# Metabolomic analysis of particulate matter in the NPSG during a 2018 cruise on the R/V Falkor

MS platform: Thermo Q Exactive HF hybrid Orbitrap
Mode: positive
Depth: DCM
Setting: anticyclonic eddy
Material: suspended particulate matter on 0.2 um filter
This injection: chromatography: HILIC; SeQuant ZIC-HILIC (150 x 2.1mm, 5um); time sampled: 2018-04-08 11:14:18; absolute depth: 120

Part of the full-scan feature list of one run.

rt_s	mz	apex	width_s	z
158	198.113	4.4e4	19	-
159	436.291	6.0e4	36	-
159	147.984	5.0e4	6	-
159	240.123	4.8e4	11	-
159	379.216	4.7e4	5	-
160	234.077	9.7e4	309	-
160	253.108	7.8e4	22	-
160	271.190	5.8e4	13	-
160	148.097	5.4e4	13	-
161	82.538	6.5e4	6	-
162	131.075	7.6e4	13	-
163	175.039	5.8e4	5	-
163	235.098	5.6e4	10	-
164	233.186	1.1e5	36	-
164	234.064	6.0e4	7	-
164	416.264	5.3e4	14	-
165	340.197	4.7e4	5	-
166	143.107	5.4e4	15	-
166	268.155	5.1e4	59	-
166	137.107	5.1e4	11	-
167	71.050	4.0e4	9	-
168	335.226	6.7e4	35	-
168	320.243	5.4e4	30	-
168	171.121	4.5e4	8	-
169	153.102	5.8e4	72	-
170	362.181	5.7e4	18	-
170	127.112	5.3e4	35	-
170	295.190	5.0e4	17	-
170	64.017	5.7e4	11	-
171	158.027	5.0e4	6	-
171	235.132	4.9e4	8	-
174	107.086	2.1e5	461	-
174	142.123	1.3e5	47	-
174	91.030	1.1e5	461	-
174	228.131	6.6e4	30	-
174	325.164	4.9e4	14	-
174	311.148	4.8e4	8	-
175	128.071	1.0e5	42	-
175	376.270	6.5e4	27	-
175	466.265	6.3e4	126	-
